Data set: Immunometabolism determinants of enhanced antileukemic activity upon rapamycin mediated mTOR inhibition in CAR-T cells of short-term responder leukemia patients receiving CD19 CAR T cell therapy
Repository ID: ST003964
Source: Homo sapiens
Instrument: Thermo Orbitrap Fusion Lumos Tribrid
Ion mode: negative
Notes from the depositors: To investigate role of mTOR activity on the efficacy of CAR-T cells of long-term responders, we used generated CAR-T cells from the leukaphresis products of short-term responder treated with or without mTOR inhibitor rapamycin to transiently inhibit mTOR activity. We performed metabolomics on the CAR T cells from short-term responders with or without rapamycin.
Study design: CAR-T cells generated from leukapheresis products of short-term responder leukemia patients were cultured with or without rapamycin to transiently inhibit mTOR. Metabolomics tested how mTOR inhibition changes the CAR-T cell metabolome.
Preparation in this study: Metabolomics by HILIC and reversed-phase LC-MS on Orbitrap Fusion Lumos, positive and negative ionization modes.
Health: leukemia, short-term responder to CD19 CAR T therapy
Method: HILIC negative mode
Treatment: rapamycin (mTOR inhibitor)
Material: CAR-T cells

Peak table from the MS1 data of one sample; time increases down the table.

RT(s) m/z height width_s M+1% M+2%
335 287.9794 2.6e5 77 - -
335 116.0434 4.6e4 64 - -
336 122.9707 1.0e5 19 - -
336 288.9883 8.4e4 5 - -
336 351.0646 8.3e4 28 - -
337 122.9841 6.0e4 24 - -
338 122.9810 1.4e5 32 - -
339 136.0346 1.2e5 17 - -
339 313.1278 4.4e4 39 - -
340 92.0254 8.5e4 17 - -
340 122.0893 5.2e4 15 - -
343 122.9791 2.0e5 39 - -
344 792.5543 9.3e4 9 - -
344 727.5487 5.7e4 19 - -
344 341.9661 1.3e5 127 - -
344 728.5605 8.0e4 19 53 -
344 776.5824 5.7e4 21 - -
344 114.9206 4.6e4 10 - -
346 790.5402 1.3e5 13 - -
346 122.9715 8.1e4 5 - -
347 245.8449 4.5e4 64 - -
348 726.5449 1.1e5 19 - -
348 788.5254 9.4e4 17 52 -
348 791.5435 7.4e4 8 - -
350 724.5273 1.9e5 34 48 -
351 144.0302 1.6e5 82 - -
351 112.9898 1.1e5 32 - -
351 200.0023 8.5e4 36 - -
352 121.0299 4.2e5 4 - -
353 287.9698 7.0e4 15 - -
353 700.5297 4.1e5 20 - -
353 764.5253 3.0e5 16 46 -
353 790.5615 2.6e5 20 46 -
353 794.5733 9.4e4 20 - -
353 226.0124 7.8e4 43 - -
353 96.9766 5.3e4 187 - -
354 112.9901 1.2e5 21 - -
354 288.0095 1.1e5 10 - -
355 116.9340 1.1e5 30 - -
355 158.9468 4.9e4 21 - -
356 114.9206 4.9e4 15 - -
357 792.5757 2.9e5 14 42 -
357 701.5333 1.8e5 16 - -
357 389.2911 4.6e4 64 - -
358 112.9898 9.9e4 12 - -
360 205.0288 7.7e4 65 - -
362 762.5095 1.2e5 15 50 -
362 698.5140 1.2e5 17 43 -
362 666.4517 5.0e4 16 - -
362 72.0091 7.0e4 85 - -
363 778.5612 6.5e4 12 - -
363 123.0199 6.3e4 61 - -
364 222.9010 5.5e4 73 - -
365 112.9900 1.1e5 16 - -
366 750.5672 5.9e4 11 - -
366 165.0768 3.3e5 20 9 -
366 161.9357 5.3e4 57 - -
367 179.9973 3.1e5 32 - -
367 738.5094 2.5e5 16 45 -
367 768.5529 2.1e5 31 43 -
367 288.0095 9.5e4 10 - -
367 371.0661 6.6e4 126 - -
368 112.9892 1.4e5 9 - -
368 116.9338 1.1e5 9 - -
368 672.4989 9.1e4 21 45 -
369 765.5496 9.3e4 11 - -
370 288.0293 4.8e4 7 - -
371 122.9806 1.0e5 16 - -
371 770.5695 8.2e4 19 - -
371 333.1557 4.4e4 75 - -
371 764.5462 2.2e5 12 - -
371 114.9206 4.7e4 25 - -
372 152.0023 7.9e4 37 - -
373 288.0239 4.4e4 14 - -
374 116.9339 1.1e5 7 - -
374 112.9902 1.1e5 11 - -
374 122.9807 8.8e4 19 - -
377 283.2460 4.4e4 120 - -
377 116.9237 4.6e4 37 - -
378 112.9898 9.5e4 14 - -
379 287.9793 2.2e5 64 - -
382 740.5247 1.7e5 21 - -
383 122.9798 7.5e4 23 - -
383 158.9467 5.1e4 6 - -
384 140.9864 5.1e5 33 - -
384 112.9898 1.1e5 16 - -
384 702.5416 5.5e4 45 - -
384 256.9689 4.4e4 26 - -
386 288.0094 9.6e4 14 - -
387 356.1716 7.8e4 84 - -
387 741.5287 7.8e4 18 - -
388 255.9681 3.7e5 43 - -
388 238.9129 4.5e4 61 - -
389 730.5399 7.2e4 18 45 -
390 87.0111 9.2e4 4 - -
391 728.5249 4.3e4 12 - -
391 112.9897 8.7e4 13 - -
392 87.0113 8.6e4 7 - -
392 116.9338 9.6e4 5 - -
392 197.0068 8.1e4 22 - -
393 114.9206 4.6e4 24 - -
394 89.0130 5.7e4 55 - -
394 122.9801 7.1e4 19 - -
394 129.0306 5.1e4 241 - -
395 716.5247 4.9e5 21 - -
395 265.0565 3.2e5 32 - -
395 212.0023 1.0e5 31 - -
396 88.0121 2.7e5 57 - -
396 169.0118 2.0e5 46 - -
396 715.5125 7.2e4 16 - -
397 718.5314 5.3e4 23 - -
397 122.9808 6.0e4 19 - -
397 144.9674 4.6e4 35 - -
398 180.0337 9.1e4 84 - -
399 116.9339 1.0e5 8 - -
400 717.5282 2.2e5 20 - -
401 215.0020 1.8e5 31 - -
401 171.9864 7.3e4 42 - -
401 170.9969 5.1e4 32 - -
403 714.5092 1.4e5 26 - -
403 295.1819 7.2e4 329 - -
404 134.8947 1.3e5 56 - -
405 103.0401 4.6e5 47 - -
406 93.0095 3.8e5 5 - -
406 116.9339 1.2e5 6 - -
406 299.1494 6.3e4 330 - -
406 341.1794 4.9e4 72 - -
406 270.2156 4.8e4 73 - -
406 315.1450 4.3e4 40 - -
406 121.9918 4.3e4 18 - -
407 112.9900 9.7e4 28 - -
407 158.9468 4.4e4 14 - -
408 110.0248 1.2e5 113 - -
408 112.9893 1.1e5 7 - -
408 241.9964 1.4e5 112 - -
408 310.1744 1.0e5 205 - -
408 291.1999 9.3e4 70 - -
408 285.8879 6.2e4 64 - -
409 297.1529 6.0e5 94 - -
409 339.2000 5.5e5 96 - -
409 173.0455 6.7e4 315 - -
409 217.0119 5.4e4 106 - -
411 688.4934 8.8e4 19 46 -
411 405.2681 5.5e4 68 - -
412 97.0295 9.5e4 68 - -
412 129.0193 4.5e5 78 - -
412 220.1469 1.9e5 331 - -
412 256.9611 9.6e4 31 - -
412 112.9820 9.3e4 8 - -
412 325.1663 4.9e4 122 - -
412 122.9707 4.4e4 10 - -
413 345.9999 6.3e4 54 - -
413 213.0768 5.7e4 70 - -
413 247.8430 5.4e4 46 - -
413 207.9533 5.7e4 42 - -
413 351.2205 5.0e4 110 - -
413 198.9543 4.8e4 92 - -
413 327.1636 4.6e4 32 - -
414 209.0455 2.5e5 28 - -
414 290.1761 9.5e4 333 - -
414 260.0710 6.0e5 140 - -
414 326.1877 3.4e5 90 - -
414 337.2363 8.1e4 39 - -
414 245.1031 7.1e4 194 - -
414 132.9294 6.5e4 51 - -
414 120.0204 5.5e4 95 - -
414 136.8917 5.0e4 54 - -
414 126.9050 4.7e4 66 - -
415 285.9789 1.5e5 54 - -
415 365.2674 1.4e5 50 - -
415 375.1790 1.1e5 32 - -
415 116.9341 1.0e5 9 - -
415 114.9206 4.9e4 10 - -
415 209.1547 4.7e4 186 - -
415 222.0772 4.3e4 183 - -
416 265.0749 2.3e5 139 - -
416 471.2237 6.9e4 41 - -
416 485.0003 6.0e4 79 - -
416 96.0091 5.5e4 97 - -
416 242.9948 5.5e4 73 - -
417 215.0144 2.4e5 80 - -
417 162.0421 7.8e4 36 - -
417 112.9809 7.5e4 11 - -
417 305.9868 4.8e4 97 - -
417 116.9247 4.4e4 3 - -
418 341.2698 5.4e4 85 - -
418 245.8449 4.4e4 26 - -
418 213.0171 4.1e5 68 - -
418 254.9610 4.7e4 25 - -
419 221.0307 7.7e4 121 - -
419 111.0313 5.9e4 116 - -
419 178.0439 4.5e4 45 - -
419 273.1344 6.2e4 108 - -
419 118.0227 4.8e4 53 - -
420 109.0408 1.7e5 82 - -
420 237.0617 1.1e5 55 - -
420 116.9339 1.1e5 4 - -
420 139.0149 7.3e4 101 - -
420 313.2386 6.1e4 87 - -
420 125.0356 4.8e4 97 - -
420 122.9808 4.7e4 8 - -
420 113.0357 4.6e4 200 - -
420 268.1303 8.1e4 88 - -
420 278.9873 5.3e4 189 - -
421 197.0932 6.7e4 87 - -
421 223.0823 6.2e4 21 - -
421 214.8327 5.0e4 88 - -
422 157.0619 4.8e5 30 - -
422 310.2024 7.8e4 238 - -
422 95.0139 6.4e4 58 - -
422 212.8347 5.3e4 34 - -
422 121.0139 5.2e4 87 - -
422 114.9204 5.0e4 15 - -
422 147.0299 4.9e4 67 - -
422 177.0405 5.4e5 59 - -
422 116.9725 7.4e4 53 - -
422 281.0144 4.8e4 50 - -
423 87.0118 5.9e4 9 - -
424 71.0138 1.4e5 62 - -
424 242.1035 7.9e4 87 - -
424 295.0854 4.9e4 106 - -
424 133.0506 6.0e4 85 - -
424 389.2910 4.7e4 18 - -
425 761.5826 2.9e5 44 49 -
425 171.0775 1.5e5 99 - -
425 264.9402 5.9e4 69 - -
425 267.0905 1.8e5 129 - -
425 111.0088 1.2e5 74 - -
425 112.0039 5.1e4 4 - -
426 116.9342 1.3e5 5 - -
426 143.0462 6.7e4 67 - -
426 261.0744 5.5e4 99 - -
427 156.9909 1.2e5 107 - -
427 120.0166 8.2e4 99 - -
428 116.9343 1.2e5 9 - -
428 112.0029 4.5e4 9 - -
429 112.9811 5.7e4 6 - -
429 160.0333 5.7e4 63 - -
430 112.9822 7.8e4 4 - -
430 142.0228 5.9e4 56 - -
430 255.0875 4.8e4 87 - -
431 271.1188 5.3e4 245 - -
431 763.5923 5.0e4 19 - -
431 277.1446 4.5e4 142 - -
432 112.9895 7.3e4 52 - -
432 105.0194 4.4e4 62 - -
434 201.9061 5.0e4 80 - -
434 141.0194 4.2e5 49 - -
435 764.5571 5.4e4 22 - -
435 733.5517 5.3e4 17 - -
435 121.0777 4.6e4 3 - -
436 116.9343 1.1e5 16 - -
437 241.9682 4.9e4 33 - -
438 244.9653 2.6e5 25 - -
438 236.0778 6.9e4 63 - -
438 218.9221 4.8e4 26 - -
438 291.9887 5.0e5 30 9 -
438 231.9785 1.0e5 37 - -
438 582.3787 5.0e4 40 - -
438 300.9720 4.5e4 14 - -
438 236.9923 4.3e4 30 - -
439 223.9543 3.3e5 15 - -
439 225.9512 1.8e5 15 - -
439 217.9604 1.6e5 24 - -
439 227.9500 1.2e5 13 - -
439 291.0334 1.2e5 45 - -
439 97.0407 7.5e4 42 - -
439 206.9389 7.4e4 6 - -
439 219.9559 5.7e4 25 - -
439 235.9735 5.6e4 33 - -
440 239.9702 1.3e5 37 - -
440 216.9251 5.3e4 22 - -
441 238.9689 7.5e4 26 - -
441 236.9713 4.9e5 30 - -
441 201.0255 2.5e5 33 - -
441 218.0064 1.4e5 37 - -
441 235.9793 7.4e4 27 - -
441 280.9322 6.0e4 23 - -
441 267.9344 5.9e4 31 - -
441 220.9960 4.5e4 36 - -
442 195.8552 2.4e5 36 - -
442 232.9755 1.1e5 37 - -
442 278.9333 8.6e4 23 - -
442 299.0062 6.1e4 46 - -
442 174.8286 5.4e4 42 - -
442 112.0038 4.5e4 7 - -
442 240.0362 2.2e5 60 14 -
442 170.8332 2.1e5 43 - -
442 276.9364 1.3e5 25 - -
442 226.9785 5.0e4 50 - -
444 202.0264 5.9e4 32 - -
446 168.8362 1.5e5 42 - -
446 237.9502 9.2e4 43 - -
446 160.9375 4.6e4 19 - -
447 203.0230 4.3e4 26 - -
448 199.8499 1.7e5 35 - -
448 118.9182 1.5e5 41 - -
448 124.9840 1.1e5 44 - -
448 243.9441 4.6e4 21 - -
449 276.0660 6.9e4 23 - -
449 161.9136 1.3e5 76 - -
449 201.8478 6.3e4 35 - -
449 216.8803 6.0e4 39 - -
450 146.9660 5.0e5 46 - -
450 219.9776 1.6e5 40 - -
450 143.9914 1.0e5 84 - -
452 116.9343 9.5e4 5 - -
452 222.8741 5.2e4 22 - -
452 222.9526 4.6e4 36 - -
452 197.8522 3.1e5 36 - -
452 243.8993 2.5e5 38 - -
452 172.8305 1.2e5 42 - -
454 245.8948 9.9e4 38 - -
455 192.9586 6.6e4 47 - -
455 112.0041 5.1e4 50 - -
456 543.0537 4.6e4 55 - -
456 96.9601 5.8e4 50 - -
458 272.9776 6.3e4 9 - -
458 114.0309 2.7e5 10 - -
458 97.0044 2.5e5 10 - -
458 239.0399 1.3e5 10 - -
458 116.9343 9.1e4 6 - -
459 315.0261 6.3e4 10 - -
459 193.0134 5.0e4 9 - -
459 337.0629 4.6e4 6 - -
459 220.0323 1.0e5 10 - -
459 242.0144 1.0e5 8 - -
459 158.0338 5.6e4 9 - -
459 214.9954 5.3e4 9 - -
459 288.1023 4.6e4 12 - -
460 498.2901 5.5e4 11 33 -
461 225.9266 1.0e5 32 - -
462 119.9470 7.7e4 84 - -
462 118.9268 5.3e4 4 - -
464 116.9343 8.1e4 9 - -
473 235.9536 2.0e5 27 - -
474 116.9343 7.4e4 10 - -
476 313.9311 9.4e4 20 - -
476 272.8832 7.3e4 22 - -
476 286.9121 5.1e4 19 - -
479 83.0251 1.3e5 27 - -
479 764.6022 4.8e4 4 - -
480 207.0856 1.1e5 5 - -
481 214.0217 1.2e5 6 - -
481 265.0190 5.3e4 6 - -
482 235.0758 1.7e5 43 - -
482 789.6139 5.5e4 4 54 -
484 193.0700 1.9e5 5 10 -
484 687.5452 1.4e5 4 39 -
484 292.0609 9.3e4 105 - -
484 764.5568 1.5e5 5 46 -
484 737.5378 9.1e4 5 40 37
484 759.5671 7.8e4 3 47 -
484 747.5671 5.4e4 4 47 -
485 202.1085 8.9e4 5 - -
486 733.5514 9.5e4 4 46 -
486 103.0401 2.2e5 25 - -
486 116.9344 6.4e4 5 - -
487 155.0018 4.9e5 28 - -
487 243.8993 7.8e4 12 - -
489 199.8499 6.0e4 21 - -
489 197.8522 1.2e5 21 - -
489 124.9842 5.8e4 21 - -
490 195.8552 1.0e5 21 - -
492 140.9862 6.8e4 3 - -
492 425.1238 5.2e4 75 - -
493 184.9872 8.1e4 5 - -
494 116.9343 7.2e4 5 - -
496 209.9690 1.0e5 12 - -
496 224.9167 8.6e4 10 - -
496 124.9957 6.2e4 8 - -
496 126.9956 5.1e4 12 - -
497 582.3785 1.4e5 4 35 -
497 106.9809 6.6e4 10 - -
497 580.3627 4.5e4 4 - -
497 293.9508 4.4e4 9 - -
498 79.9574 2.9e5 12 - -
498 298.9567 6.8e4 10 - -
498 125.9907 4.3e4 9 - -
499 192.0667 6.1e4 5 - -
500 554.3468 1.2e5 3 30 -
500 116.9342 6.0e4 4 - -
500 480.3100 5.0e4 5 - -
500 273.8831 4.6e4 21 - -
500 497.1678 7.9e4 12 33 -
501 248.0801 7.6e4 15 - -
502 151.0612 2.4e5 8 - -
502 500.2791 8.2e4 4 26 -
502 137.9867 6.0e4 23 - -
503 436.2837 4.5e4 4 - -
503 272.8832 2.1e5 21 - -
503 116.9342 6.3e4 5 - -
504 232.9247 2.1e5 23 - -
504 236.9530 1.0e5 28 - -
504 314.9300 6.8e4 22 - -
504 292.8914 5.0e4 12 - -
504 254.9610 4.5e4 24 - -
505 172.9579 4.3e5 29 - -
505 235.9536 3.6e5 27 - -
505 262.0867 3.6e5 12 10 4
